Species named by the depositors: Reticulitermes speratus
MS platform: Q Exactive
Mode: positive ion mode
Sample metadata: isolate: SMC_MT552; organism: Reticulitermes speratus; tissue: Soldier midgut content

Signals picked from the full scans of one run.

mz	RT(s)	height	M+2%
429.0890	1752	5.0e4	-
636.4601	1752	5.0e4	-
342.9625	1752	4.0e4	-
430.0890	1752	2.9e4	-
269.1748	1752	2.2e4	-
485.3029	1754	3.7e4	-
255.9440	1754	3.5e4	-
231.9709	1754	3.1e4	-
335.2221	1754	2.5e4	-
447.3470	1756	1.1e5	-
357.3840	1757	2.4e4	-
383.3996	1759	4.6e4	-
438.3791	1759	3.4e4	-
316.9859	1759	3.1e4	-
921.4863	1761	3.9e4	-
716.5231	1761	2.9e4	-
650.4781	1761	2.8e4	-
905.5160	1762	4.4e4	-
416.3884	1762	2.4e4	-
280.9345	1762	2.2e4	-
678.5074	1764	8.8e4	-
697.5256	1764	5.0e4	-
251.0468	1764	2.3e4	-
395.2769	1766	2.3e4	-
380.9484	1766	2.3e4	-
555.3539	1766	2.2e4	-
681.2533	1768	3.0e4	-
832.5131	1769	4.9e4	-
515.1795	1769	3.8e4	-
336.2013	1769	3.1e4	-
492.4412	1769	2.9e4	-
778.5384	1769	2.9e4	-
319.0548	1769	2.4e4	-
243.0428	1769	2.2e4	-
859.5355	1771	3.6e4	-
676.2982	1771	2.9e4	-
422.1028	1771	2.4e4	-
386.2536	1771	2.3e4	-
881.5162	1773	9.2e4	-
806.5548	1773	8.9e4	-
897.4874	1773	7.8e4	-
401.7636	1773	3.3e4	-
653.4156	1773	2.5e4	-
249.2061	1773	2.1e4	-
754.5384	1775	8.6e4	-
1226.8094	1775	8.4e4	-
953.3263	1775	7.8e4	-
900.4173	1775	7.5e4	-
636.4603	1775	6.6e4	-
834.5773	1775	4.8e4	-
975.3170	1775	3.7e4	-
306.2634	1775	2.6e4	-
306.8940	1775	2.5e4	-
304.1938	1775	2.5e4	-
794.3249	1775	2.4e4	-
239.1641	1775	2.2e4	-
712.4703	1777	6.7e4	-
833.2417	1777	4.1e4	-
226.1591	1777	2.6e4	-
702.5367	1777	2.3e4	-
626.2155	1779	9.2e4	-
627.2163	1779	6.5e4	-
805.4845	1781	4.9e4	-
271.1439	1783	2.2e4	-
304.2664	1785	5.6e4	-
446.2912	1785	4.1e4	-
821.4581	1785	2.7e4	-
746.5635	1785	2.5e4	-
316.9859	1788	2.3e4	-
687.5441	1788	2.2e4	-
658.5103	1789	2.6e4	-
416.3888	1791	5.7e4	-
633.4969	1791	3.1e4	-
279.0322	1791	2.2e4	-
393.0656	1792	1.0e5	-
380.0164	1792	7.2e4	-
378.9781	1792	6.6e4	-
377.0187	1792	5.5e4	-
513.8431	1792	3.3e4	-
379.0976	1794	3.2e4	-
639.4839	1796	5.0e4	-
366.3730	1796	2.4e4	-
489.3979	1796	2.4e4	-
782.5549	1798	3.8e4	-
323.9571	1798	2.5e4	-
386.2535	1798	2.3e4	-
812.5062	1799	3.9e4	-
411.2509	1799	2.1e4	-
804.5555	1801	1.1e5	-
655.4573	1801	2.4e4	-
640.4869	1801	2.2e4	-
636.4600	1801	2.1e4	-
323.9316	1803	2.9e4	-
828.4772	1803	2.6e4	-
401.7635	1803	2.5e4	-
295.1491	1806	2.7e4	-
304.2651	1808	4.1e4	-
764.5078	1808	2.2e4	-
717.5540	1811	7.8e4	-
395.2768	1813	2.3e4	-
854.5525	1815	2.6e4	-
565.3630	1816	2.5e4	-
702.5363	1816	2.5e4	-
692.5231	1818	5.2e4	-
516.4266	1818	4.7e4	-
544.4727	1818	3.4e4	-
238.9072	1818	2.5e4	-
653.4153	1818	2.2e4	-
689.5594	1819	9.5e4	-
677.5596	1819	6.1e4	-
259.9658	1819	2.4e4	-
782.5556	1821	9.8e4	-
523.4718	1821	5.2e4	-
733.4431	1821	4.6e4	-
335.2219	1821	2.4e4	-
227.2006	1821	2.2e4	-
717.4686	1823	6.7e4	-
543.4033	1823	6.6e4	-
569.3639	1823	3.1e4	-
804.5380	1823	2.5e4	-
693.5264	1823	2.5e4	-
262.0689	1823	2.1e4	-
531.4082	1824	1.1e5	-
581.3606	1824	4.5e4	-
565.3864	1824	3.5e4	-
542.3968	1826	8.2e4	-
650.4760	1826	3.8e4	-
1154.7533	1826	3.6e4	-
278.8929	1826	2.3e4	-
302.9715	1826	2.3e4	-
754.5391	1828	1.1e5	-
560.4316	1828	4.2e4	-
630.4946	1828	3.0e4	-
684.4578	1828	2.8e4	-
441.8884	1828	2.6e4	-
662.4762	1830	1.3e5	-
305.2423	1830	2.2e4	-
388.8573	1832	3.0e4	-
902.5757	1832	3.0e4	-
287.0891	1832	2.1e4	-
620.4655	1835	5.0e4	-
752.5204	1835	4.6e4	-
300.0240	1835	2.5e4	-
768.4943	1835	2.3e4	-
719.5701	1837	3.4e4	-
532.4364	1839	9.9e4	-
514.4016	1839	8.5e4	-
553.3661	1839	7.7e4	-
515.4082	1839	6.4e4	-
537.3917	1839	4.9e4	-
306.8941	1839	2.5e4	-
812.5051	1840	2.6e4	-
280.9346	1840	2.1e4	-
790.5236	1842	1.3e5	-
360.9904	1842	8.1e4	-
331.9737	1842	4.5e4	-
312.9430	1842	3.2e4	-
339.9043	1842	2.2e4	-
289.9899	1842	2.1e4	-
876.5605	1844	1.1e5	-
304.2663	1844	5.0e4	-
385.3467	1844	4.4e4	-
881.5159	1845	4.8e4	-
840.5608	1847	4.2e4	-
283.2253	1847	3.2e4	-
565.3631	1849	2.4e4	-
350.8924	1849	2.4e4	-
411.3623	1849	2.3e4	-
830.5541	1849	2.1e4	-
659.5131	1851	6.6e4	-
631.5179	1851	4.7e4	-
690.5628	1851	4.1e4	-
895.4724	1851	2.8e4	-
857.5158	1853	1.3e5	-
873.4876	1853	7.6e4	-
640.5879	1853	6.3e4	-
835.5347	1853	5.5e4	-
650.4758	1853	3.2e4	-
575.5032	1853	2.9e4	-
304.2299	1855	5.0e4	-
619.5177	1855	2.8e4	-
326.9847	1855	2.4e4	-
814.5462	1857	6.0e4	-
632.5210	1857	2.5e4	-
276.1210	1858	2.4e4	-
726.5279	1858	2.2e4	-
782.5672	1859	6.8e4	-
298.0727	1859	2.4e4	-
432.2805	1859	2.2e4	-
677.5233	1861	9.5e4	-
620.4658	1861	6.3e4	-
251.1642	1861	2.2e4	-
658.5275	1863	4.9e4	-
941.4714	1863	2.9e4	-
945.4876	1865	7.0e4	-
625.5196	1865	6.7e4	-
929.5147	1865	6.6e4	-
644.5102	1865	5.3e4	-
562.4468	1865	4.9e4	-
886.5533	1865	3.9e4	-
